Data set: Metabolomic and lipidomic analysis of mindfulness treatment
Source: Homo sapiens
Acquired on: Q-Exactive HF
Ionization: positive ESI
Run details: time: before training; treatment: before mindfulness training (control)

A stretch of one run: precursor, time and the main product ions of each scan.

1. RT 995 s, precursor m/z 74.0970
56.0502   31%; 57.0342   8%; 57.0453   2%; 57.0536   2%; 74.0970   100%

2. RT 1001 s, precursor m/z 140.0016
56.9656   8%; 74.0969   77%; 98.9757   72%; 102.1204   5%; 114.0888   8%; 116.9859   100%; 122.0592   7%; 134.9962   84%

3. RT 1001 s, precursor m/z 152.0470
58.0658   32%; 59.0736   30%; 86.9239   1%; 152.0470   100%

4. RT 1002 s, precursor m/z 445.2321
59.0610   100%; 119.1057   6%; 206.9377   20%; 206.9610   16%; 291.7408   5%; 343.8572   5%; 368.6747   6%; 418.0881   5%

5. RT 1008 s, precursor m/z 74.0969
56.0502   28%; 57.0342   5%; 57.0454   2%; 57.0534   2%; 74.0970   100%

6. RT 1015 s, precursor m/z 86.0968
52.4999   2%; 69.0704   11%; 73.2463   2%; 81.5539   2%; 86.0968   100%

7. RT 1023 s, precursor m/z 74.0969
50.8917   1%; 51.4698   1%; 51.4852   1%; 56.0502   21%; 57.0341   3%; 57.0454   2%; 57.0534   2%; 74.0969   100%

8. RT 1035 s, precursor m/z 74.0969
50.1013   1%; 51.7129   1%; 56.0502   16%; 57.0343   2%; 57.0455   3%; 57.0533   2%; 74.0970   100%

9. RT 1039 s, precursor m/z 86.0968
58.0658   3%; 69.0705   11%; 84.0326   3%; 86.0969   100%

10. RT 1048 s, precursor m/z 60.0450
56.7827   1%; 60.0450   100%

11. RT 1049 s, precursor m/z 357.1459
113.0616   3%; 120.0285   2%; 207.7589   3%; 357.1462   100%

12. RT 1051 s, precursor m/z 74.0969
56.0502   11%; 57.0342   2%; 57.0455   4%; 74.0970   100%

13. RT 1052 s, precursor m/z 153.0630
81.9460   11%; 96.0688   12%; 129.9324   49%; 135.0916   78%; 153.0643   100%

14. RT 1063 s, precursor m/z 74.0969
56.0502   12%; 57.0342   3%; 57.0454   4%; 69.9654   1%; 74.0969   100%

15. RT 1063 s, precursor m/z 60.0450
60.0451   100%; 60.0580   15%; 60.0644   48%

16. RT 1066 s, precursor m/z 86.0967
68.0501   2%; 69.0705   10%; 86.0968   100%

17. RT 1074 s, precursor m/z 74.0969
56.0502   10%; 57.0342   1%; 57.0454   1%; 57.0705   1%; 74.0970   100%

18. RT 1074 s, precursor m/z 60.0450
60.0450   100%; 60.0580   13%; 60.0644   48%

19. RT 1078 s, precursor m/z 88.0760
61.0204   4%; 70.0656   50%; 72.9983   6%; 88.0761   100%

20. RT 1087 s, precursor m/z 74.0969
55.0333   1%; 56.0502   11%; 57.0340   1%; 57.0452   3%; 57.0535   1%; 57.0704   1%; 74.0970   100%

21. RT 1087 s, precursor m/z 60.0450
60.0450   100%; 60.0581   15%; 60.0644   50%

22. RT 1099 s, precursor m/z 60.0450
52.6083   1%; 53.4941   1%; 60.0450   100%

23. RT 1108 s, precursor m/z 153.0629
84.0819   12%; 111.0913   13%; 119.8888   11%; 129.9323   27%; 135.0912   40%; 136.0501   18%; 142.8598   11%; 153.0640   100%

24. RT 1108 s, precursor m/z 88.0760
70.0656   43%; 72.9988   4%; 78.9102   4%; 88.0760   100%

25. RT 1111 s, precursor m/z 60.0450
53.4879   1%; 60.0450   100%

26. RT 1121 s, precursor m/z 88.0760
70.0657   48%; 77.9654   4%; 88.0761   100%

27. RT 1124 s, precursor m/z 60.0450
60.0450   100%; 60.0581   15%; 60.0644   66%

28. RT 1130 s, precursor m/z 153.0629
84.0815   8%; 94.0655   9%; 95.0605   10%; 111.0546   8%; 111.0666   12%; 111.0796   9%; 111.9212   12%; 129.9329   15%; 135.0918   18%; 153.0640   100%

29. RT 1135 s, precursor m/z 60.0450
55.2313   1%; 55.5094   1%; 58.1527   1%; 60.0450   100%

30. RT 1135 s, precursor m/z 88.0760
70.0657   46%; 82.9101   4%; 88.0760   100%
